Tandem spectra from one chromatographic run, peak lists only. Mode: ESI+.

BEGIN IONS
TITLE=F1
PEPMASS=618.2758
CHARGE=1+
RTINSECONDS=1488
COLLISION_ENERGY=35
599.9102 100
452.2407 79
535.5826 60
409.2590 38
276.1462 34
598.9603 33
392.1264 31
572.3625 31
486.9235 22
497.5515 21
489.2776 19
520.2050 18
334.3342 15
470.3787 15
479.2371 14
END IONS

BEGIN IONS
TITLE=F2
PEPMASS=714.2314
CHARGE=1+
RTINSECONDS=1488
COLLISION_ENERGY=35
549.0845 100
649.4339 5
609.4697 4
END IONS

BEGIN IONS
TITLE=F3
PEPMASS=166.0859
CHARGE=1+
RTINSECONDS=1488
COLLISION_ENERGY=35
120.9514 100
120.0486 17
149.8978 10
END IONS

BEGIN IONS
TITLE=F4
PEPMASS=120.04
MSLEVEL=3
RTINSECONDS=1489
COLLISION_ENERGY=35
102.8736 100
93.0310 59
END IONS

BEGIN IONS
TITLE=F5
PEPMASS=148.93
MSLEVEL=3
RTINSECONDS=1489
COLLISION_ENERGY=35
130.9763 100
END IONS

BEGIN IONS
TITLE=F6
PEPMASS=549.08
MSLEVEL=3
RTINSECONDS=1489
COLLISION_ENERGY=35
340.1093 100
384.2514 51
294.1008 25
174.9952 7
END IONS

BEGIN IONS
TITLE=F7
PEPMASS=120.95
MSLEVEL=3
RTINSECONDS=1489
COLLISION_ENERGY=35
94.0194 100
92.9427 30
104.0229 28
103.0498 9
91.8711 7
END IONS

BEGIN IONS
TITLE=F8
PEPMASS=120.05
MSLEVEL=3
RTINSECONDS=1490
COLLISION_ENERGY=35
92.9007 100
END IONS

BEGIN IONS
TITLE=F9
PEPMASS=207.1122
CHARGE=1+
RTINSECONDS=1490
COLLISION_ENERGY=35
151.1400 100
145.0834 68
161.0087 60
133.0629 41
178.9350 39
82.9103 11
END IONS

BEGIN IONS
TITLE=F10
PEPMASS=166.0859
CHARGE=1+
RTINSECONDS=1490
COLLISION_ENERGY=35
120.9614 100
120.0253 14
149.9802 11
END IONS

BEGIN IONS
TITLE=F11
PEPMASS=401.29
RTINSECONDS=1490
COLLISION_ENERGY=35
175.0879 100
366.3942 99
384.2817 49
227.1185 20
383.2196 13
271.2903 10
365.3929 9
355.2297 8
199.1382 7
338.6878 4
END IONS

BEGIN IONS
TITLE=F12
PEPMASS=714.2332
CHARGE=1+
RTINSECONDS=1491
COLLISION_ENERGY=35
549.1704 100
531.2100 9
548.5346 7
487.3684 7
697.3214 7
696.6646 6
END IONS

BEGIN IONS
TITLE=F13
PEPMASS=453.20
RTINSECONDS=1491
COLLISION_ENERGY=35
227.0289 100
209.1292 9
END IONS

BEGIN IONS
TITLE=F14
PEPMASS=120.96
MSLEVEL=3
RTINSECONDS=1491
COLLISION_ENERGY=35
104.0401 100
93.8398 94
92.0463 17
END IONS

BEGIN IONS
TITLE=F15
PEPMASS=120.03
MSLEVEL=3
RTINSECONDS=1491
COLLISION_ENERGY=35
102.9320 100
END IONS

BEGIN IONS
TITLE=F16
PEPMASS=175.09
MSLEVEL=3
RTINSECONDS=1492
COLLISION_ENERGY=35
158.1332 100
157.0250 52
116.0213 29
130.0595 10
114.1222 10
60.0035 8
END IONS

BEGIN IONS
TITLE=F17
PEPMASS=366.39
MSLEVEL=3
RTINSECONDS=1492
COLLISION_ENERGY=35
306.3257 100
348.2913 75
305.2919 68
322.3535 58
349.2415 29
263.2862 10
288.4982 8
209.2014 7
207.8705 6
211.2762 4
252.4234 4
END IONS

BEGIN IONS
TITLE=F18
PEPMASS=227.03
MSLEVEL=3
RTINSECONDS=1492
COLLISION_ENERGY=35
209.1145 100
181.0465 18
115.9716 18
END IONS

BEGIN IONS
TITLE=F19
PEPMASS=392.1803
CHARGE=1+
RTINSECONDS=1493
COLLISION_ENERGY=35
227.1200 100
228.1618 96
166.0439 70
167.0531 37
120.0136 8
END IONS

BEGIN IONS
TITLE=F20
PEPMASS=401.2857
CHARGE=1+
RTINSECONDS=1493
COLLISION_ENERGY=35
175.0852 100
366.4033 99
384.3813 41
383.4281 19
365.4518 18
227.1400 13
271.1927 11
199.0235 7
367.4116 6
355.1556 6
156.8096 5
END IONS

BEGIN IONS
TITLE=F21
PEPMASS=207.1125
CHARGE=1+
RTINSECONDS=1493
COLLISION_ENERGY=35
179.1174 100
188.9466 75
150.8298 59
144.9437 37
88.8635 16
END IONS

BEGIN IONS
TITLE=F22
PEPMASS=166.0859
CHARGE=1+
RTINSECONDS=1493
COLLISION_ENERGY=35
121.0294 100
120.0717 16
149.8740 11
END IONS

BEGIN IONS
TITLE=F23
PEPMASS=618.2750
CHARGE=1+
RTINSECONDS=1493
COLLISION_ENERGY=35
601.2736 100
367.0927 62
411.1105 43
452.9590 31
453.8352 29
575.7884 26
600.5479 22
506.3419 19
388.4707 18
292.2059 16
473.1107 10
END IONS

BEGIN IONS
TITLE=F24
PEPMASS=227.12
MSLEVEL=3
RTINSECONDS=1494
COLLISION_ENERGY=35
209.1107 100
116.1126 16
180.8599 7
END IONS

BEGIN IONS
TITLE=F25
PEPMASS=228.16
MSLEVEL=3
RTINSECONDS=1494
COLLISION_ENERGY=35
210.0462 100
181.9322 16
116.0228 11
116.9128 4
END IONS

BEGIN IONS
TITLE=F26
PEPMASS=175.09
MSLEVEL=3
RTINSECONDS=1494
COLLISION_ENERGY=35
157.0946 100
158.0647 97
129.9484 38
115.9501 27
59.8642 17
70.0586 9
112.9445 4
140.0603 4
END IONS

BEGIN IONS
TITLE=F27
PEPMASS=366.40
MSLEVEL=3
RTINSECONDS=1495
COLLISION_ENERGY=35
306.3269 100
348.4786 91
322.3222 74
305.3238 39
158.0064 19
280.3669 12
115.8447 10
113.9455 9
229.2795 9
208.1252 7
242.6262 4
END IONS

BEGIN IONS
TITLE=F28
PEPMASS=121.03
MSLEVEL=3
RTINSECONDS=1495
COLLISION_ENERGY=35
94.0073 100
104.0263 88
93.1178 14
END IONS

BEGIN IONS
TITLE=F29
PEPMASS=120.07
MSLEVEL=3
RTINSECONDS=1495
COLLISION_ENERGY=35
92.9231 100
END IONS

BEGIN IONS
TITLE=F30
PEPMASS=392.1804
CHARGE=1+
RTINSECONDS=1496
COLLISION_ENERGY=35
227.0498 100
228.0789 97
165.9968 52
167.0087 50
119.9835 7
121.0549 5
372.4519 4
END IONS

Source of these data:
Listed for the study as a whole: food metagenome, blank sample
Instrument: LTQ-FT (Thermo Fisher Scientific)
This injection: food: Cheese (Parmesan); organism: food metagenome
Dataset: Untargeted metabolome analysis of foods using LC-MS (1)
